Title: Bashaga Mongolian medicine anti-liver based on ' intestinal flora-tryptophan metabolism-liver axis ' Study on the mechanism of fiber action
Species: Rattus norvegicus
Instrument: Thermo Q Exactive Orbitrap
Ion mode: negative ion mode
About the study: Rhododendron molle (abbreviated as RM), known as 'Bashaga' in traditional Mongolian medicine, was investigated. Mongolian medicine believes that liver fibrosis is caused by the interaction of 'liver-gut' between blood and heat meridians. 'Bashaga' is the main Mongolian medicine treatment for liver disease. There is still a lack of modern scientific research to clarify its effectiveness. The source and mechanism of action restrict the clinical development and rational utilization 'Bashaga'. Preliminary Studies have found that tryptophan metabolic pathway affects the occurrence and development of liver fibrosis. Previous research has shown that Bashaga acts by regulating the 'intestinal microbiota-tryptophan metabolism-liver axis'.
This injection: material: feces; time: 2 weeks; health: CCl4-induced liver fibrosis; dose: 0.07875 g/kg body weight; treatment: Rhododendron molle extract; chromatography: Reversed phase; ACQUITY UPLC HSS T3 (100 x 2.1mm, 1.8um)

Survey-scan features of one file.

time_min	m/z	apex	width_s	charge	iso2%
6.56	243.196	2.6e5	9	-	-
6.56	255.822	2.0e5	15	-	-
6.56	257.819	2.0e5	15	-	-
6.56	287.165	1.7e5	9	-	-
6.56	361.242	1.3e5	11	-	-
6.56	249.113	1.2e5	9	-	-
6.56	417.301	1.2e5	9	-	-
6.56	551.269	1.0e5	15	-	-
6.56	224.826	9.4e4	45	-	-
6.56	164.926	8.4e4	50	-	-
6.56	120.898	8.3e4	37	-	-
6.56	441.301	7.4e4	9	-	-
6.56	211.946	6.2e4	13	-	-
6.56	479.301	5.4e4	17	-	-
6.56	362.875	5.2e4	60	-	-
6.56	175.958	5.1e4	24	-	-
6.56	469.316	4.8e4	26	-	-
6.56	383.190	4.7e4	15	-	-
6.56	353.233	3.6e4	28	-	-
6.60	475.343	3.5e5	24	1	-
6.60	219.845	1.5e5	17	-	-
6.60	221.842	1.1e5	20	-	-
6.60	222.829	1.0e5	24	-	-
6.60	207.836	9.8e4	15	-	-
6.60	304.914	9.4e4	15	-	-
6.60	350.237	8.3e4	13	-	-
6.60	531.331	6.1e4	22	-	-
6.60	215.868	5.3e4	9	-	-
6.60	389.310	4.9e4	9	-	-
6.60	388.257	4.7e4	13	-	-
6.60	212.987	4.0e4	30	-	-
6.60	207.931	3.9e4	17	-	-
6.60	553.375	3.7e4	30	-	-
6.60	176.836	3.6e4	17	-	-
6.60	127.014	3.4e4	39	-	-
6.60	332.174	2.8e4	11	-	-
6.63	445.296	4.9e5	9	1	-
6.63	538.354	2.2e5	9	-	-
6.63	504.369	1.7e5	13	-	-
6.63	639.447	1.7e5	84	1	-
6.63	539.359	1.6e5	20	-	-
6.63	623.326	1.5e5	13	-	-
6.63	417.265	1.2e5	13	-	-
6.63	511.273	1.1e5	11	-	-
6.63	508.292	9.3e4	9	-	-
6.63	405.232	6.1e4	9	-	-
6.63	234.158	3.6e4	15	-	-
6.63	176.842	3.1e4	11	-	-
6.67	459.312	3.5e5	15	1	-
6.67	433.332	3.3e5	11	-	-
6.67	621.400	3.2e5	11	-	-
6.67	915.671	3.1e5	9	-	-
6.67	295.155	1.9e5	7	-	-
6.67	483.312	1.6e5	11	1	64
6.67	588.293	1.6e5	15	-	-
6.67	181.071	1.1e5	33	-	-
6.67	639.243	1.1e5	9	-	-
6.67	610.296	9.3e4	13	-	-
6.67	523.273	8.7e4	15	-	-
6.67	511.364	8.0e4	20	-	-
6.67	601.268	6.6e4	15	-	-
6.67	325.202	4.8e4	37	-	-
6.67	549.289	4.6e4	9	-	-
6.67	155.896	4.5e4	45	-	-
6.67	111.019	3.5e4	33	-	-
6.71	618.173	3.8e5	15	1	103
6.71	610.223	2.8e5	13	1	35
6.71	637.242	2.2e5	11	-	-
6.71	593.307	1.8e5	15	-	-
6.71	583.204	1.8e5	13	-	-
6.71	593.196	1.4e5	13	-	-
6.71	605.263	1.2e5	15	-	-
6.71	593.233	9.7e4	13	-	-
6.71	585.201	8.7e4	9	-	-
6.71	356.047	7.4e4	37	-	-
6.71	199.886	7.0e4	67	-	-
6.71	489.359	6.7e4	11	-	-
6.71	637.432	6.2e4	54	-	-
6.71	467.284	5.5e4	22	-	-
6.71	353.200	4.2e4	34	-	-
6.71	175.968	4.1e4	45	-	-
6.71	367.248	4.0e4	15	-	-
6.71	178.948	3.9e4	41	-	-
6.74	484.302	5.7e5	9	1	-
6.74	215.165	3.6e5	9	-	-
6.74	403.249	3.6e5	11	1	-
6.74	301.033	7.5e4	9	-	-
6.74	331.191	7.2e4	15	-	-
6.74	818.365	5.6e4	11	-	-
6.74	209.066	5.3e4	13	-	-
6.74	405.195	5.2e4	13	-	-
6.74	431.280	4.7e4	15	-	-
6.74	154.932	4.6e4	45	-	-
6.74	190.014	4.4e4	17	-	-
6.74	275.906	3.8e4	37	-	-
6.74	466.308	3.7e4	30	-	-
6.78	917.687	4.3e5	11	1	-
6.78	587.290	4.1e5	15	-	-
6.78	457.298	3.6e5	24	1	-
6.78	479.338	2.6e5	17	1	-
